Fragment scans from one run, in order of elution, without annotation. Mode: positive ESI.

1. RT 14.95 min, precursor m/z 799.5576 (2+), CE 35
1217.1488; 1329
1184.8464; 1345
799.5517; 1367
604.4657; 1404
221.1383; 3696
199.1255; 1321
177.1121; 5078
173.4659; 1339
173.4570; 7754
133.0858; 10000

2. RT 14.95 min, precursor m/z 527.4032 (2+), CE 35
591.3608; 1566
510.4080; 1349
384.2361; 2408
327.2013; 1333
221.1382; 2494
177.1121; 3467
173.4580; 4084
147.3566; 2131
147.3370; 1263
133.0858; 10000

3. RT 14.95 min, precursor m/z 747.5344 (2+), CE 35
1005.6225; 1022
916.5703; 963
872.5441; 984
341.3416; 1395
221.1382; 2135
199.1251; 914
177.1120; 4724
175.0969; 1060
173.4610; 5215
133.0858; 10000

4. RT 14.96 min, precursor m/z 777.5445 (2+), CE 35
769.5329; 1575
357.3372; 1141
313.3098; 2240
221.1384; 3125
199.1252; 1703
177.1120; 5513
173.4636; 2284
147.3584; 1293
133.0858; 10000
131.0701; 1040

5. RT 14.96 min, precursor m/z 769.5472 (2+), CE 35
769.5462; 1975
761.0336; 1361
385.3701; 1221
341.3417; 1772
221.1383; 2126
177.1121; 4373
175.0964; 1058
173.4643; 4243
173.4547; 3718
133.0858; 10000

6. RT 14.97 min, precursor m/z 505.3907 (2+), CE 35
635.3876; 1306
591.3599; 1282
547.3325; 1709
362.2229; 2998
221.1382; 2393
199.1252; 1268
177.1121; 4878
173.4615; 2600
147.3597; 1311
133.0858; 10000

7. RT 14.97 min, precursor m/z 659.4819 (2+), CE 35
1124.8231; 1890
740.4648; 1278
327.2016; 1282
229.6524; 1012
221.1382; 2382
199.1254; 3198
177.1123; 4980
173.4649; 3745
173.4552; 4553
133.0858; 10000

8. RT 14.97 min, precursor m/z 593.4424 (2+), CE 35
767.4595; 1395
633.6283; 1274
348.0226; 1125
265.1649; 1227
221.7068; 1082
221.1385; 3152
177.1120; 6006
173.4626; 9136
173.4538; 2039
133.0858; 10000

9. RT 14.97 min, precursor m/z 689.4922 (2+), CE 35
1185.8519; 1061
357.3371; 1141
313.3099; 1289
309.1911; 1497
221.1383; 2482
199.1254; 2064
177.1121; 6265
173.4639; 4775
173.4545; 3171
133.0858; 10000

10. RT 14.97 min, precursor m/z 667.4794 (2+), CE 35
1096.7970; 975
357.3369; 1406
313.3115; 1438
243.1516; 1014
221.1382; 2629
199.1254; 1693
177.1122; 3643
173.4655; 2399
173.4561; 6621
133.0858; 10000

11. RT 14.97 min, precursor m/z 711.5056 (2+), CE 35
916.5707; 1338
711.5008; 1637
703.4954; 1248
313.3103; 1787
221.1385; 2578
199.1252; 1187
177.1121; 5566
173.4662; 1619
173.4568; 6094
133.0858; 10000

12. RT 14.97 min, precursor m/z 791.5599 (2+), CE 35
791.5673; 2756
783.5457; 1780
385.3697; 1833
341.3416; 1765
265.1650; 1288
221.1382; 2800
177.1121; 6411
173.4625; 3843
147.3593; 1938
133.0858; 10000

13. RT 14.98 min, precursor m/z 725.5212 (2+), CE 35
725.5198; 1833
341.3424; 1326
229.6519; 1009
221.1384; 2554
199.1253; 1411
177.1121; 5234
173.4646; 2241
173.4549; 2125
133.0858; 10000
131.0703; 1070

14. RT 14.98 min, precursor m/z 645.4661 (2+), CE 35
828.5142; 1271
637.4551; 1034
357.3367; 1287
313.3104; 1665
221.1383; 2700
199.1252; 1017
177.1121; 5474
173.4572; 4661
133.0858; 10000
117.0908; 1228

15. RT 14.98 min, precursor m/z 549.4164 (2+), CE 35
591.3580; 1339
406.2489; 1942
341.3425; 1148
265.1649; 1091
221.1382; 3494
199.1253; 2118
177.1120; 4968
173.4587; 4539
133.0858; 10000
117.0908; 1255

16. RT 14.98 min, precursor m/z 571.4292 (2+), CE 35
428.2627; 1039
341.3416; 1333
265.1642; 1116
221.1383; 2299
199.1252; 1427
177.1120; 4299
173.4599; 6128
133.0857; 10000
124.0805; 917
117.0907; 1273

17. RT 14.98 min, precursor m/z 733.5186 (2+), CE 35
357.3363; 1050
313.3104; 2172
243.1510; 1076
221.1384; 3369
199.1252; 1471
177.1120; 5977
173.4632; 4949
173.4535; 1776
133.0857; 10000
131.0705; 1188

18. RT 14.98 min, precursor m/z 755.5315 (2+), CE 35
916.5767; 906
755.5314; 2266
747.5193; 1233
357.3364; 1007
313.3105; 1500
265.1655; 926
221.1383; 2690
177.1121; 3933
173.4595; 2930
133.0858; 10000

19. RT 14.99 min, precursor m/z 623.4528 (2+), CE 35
740.4642; 1033
313.3106; 1436
283.1756; 1070
221.1384; 2859
199.1252; 1252
177.1121; 4844
173.4586; 5249
133.0858; 10000
131.0703; 1059
117.0908; 1506

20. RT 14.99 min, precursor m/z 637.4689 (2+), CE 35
992.7474; 1125
948.7200; 1125
723.4385; 1278
628.9521; 1067
319.8652; 930
221.1381; 2301
177.1120; 4126
173.4595; 10000
133.0858; 9609
117.0910; 1713

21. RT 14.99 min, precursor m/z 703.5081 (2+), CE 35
1124.8218; 1089
872.5437; 1151
695.4938; 1379
341.3416; 1318
221.1383; 3645
199.1254; 1094
177.1121; 4385
175.0966; 1086
173.4575; 6880
133.0858; 10000

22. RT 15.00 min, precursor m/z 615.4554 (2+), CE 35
740.4638; 1038
385.3676; 1317
341.3415; 1268
265.1648; 1180
221.1385; 2734
199.1249; 1199
177.1119; 5107
173.4647; 3848
173.4549; 3792
133.0858; 10000

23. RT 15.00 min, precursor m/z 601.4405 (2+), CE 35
766.0188; 920
740.4638; 1044
257.8455; 928
221.6394; 914
221.1382; 1976
177.1119; 3521
173.4639; 5205
173.4543; 2991
133.0858; 10000
117.0909; 1180

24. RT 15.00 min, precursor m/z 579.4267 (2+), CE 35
566.7662; 1272
357.3383; 1098
309.1905; 1025
265.1641; 963
221.1384; 2559
177.1121; 4646
173.4624; 10000
173.4528; 2098
133.0858; 9595
117.0910; 1125

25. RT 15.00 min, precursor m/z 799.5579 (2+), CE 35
799.5579; 2164
791.5428; 1407
357.3373; 1510
313.3097; 1912
251.6646; 1372
221.1381; 1893
199.1254; 1576
177.1121; 5586
173.4618; 8643
133.0858; 10000

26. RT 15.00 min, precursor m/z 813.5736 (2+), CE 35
813.5708; 9505
805.5640; 3256
221.1389; 4428
199.1260; 3110
177.1122; 10000
173.4650; 6351
173.4552; 9046
147.3666; 3342
147.3567; 7603
147.3468; 3032

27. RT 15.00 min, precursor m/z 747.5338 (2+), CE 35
739.5236; 1685
385.3681; 1072
341.3420; 1367
221.1384; 2952
199.1252; 1064
177.1121; 5444
173.4656; 1973
173.4564; 5171
133.0858; 10000
131.0704; 1138

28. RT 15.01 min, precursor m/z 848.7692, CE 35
603.5343; 1693
577.8181; 345
577.5190; 4431
575.5034; 6416
551.5029; 742
549.4880; 10000
135.1167; 753
121.1009; 871
109.1009; 922
95.0853; 1089

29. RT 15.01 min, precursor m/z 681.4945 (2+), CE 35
848.8753; 1006
665.4584; 1028
385.3667; 975
332.1495; 979
221.1386; 1447
211.8614; 881
177.1121; 2610
173.4626; 10000
173.4530; 2404
133.0858; 5747

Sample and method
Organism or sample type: Homo sapiens
Acquired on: Obitrap ID-X Tribrid
Material: tibial bone
Clinical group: deceased body donor
Method: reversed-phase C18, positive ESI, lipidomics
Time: 2-10 days (fresh, pre-placement)
Decomposition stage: Fresh
Study: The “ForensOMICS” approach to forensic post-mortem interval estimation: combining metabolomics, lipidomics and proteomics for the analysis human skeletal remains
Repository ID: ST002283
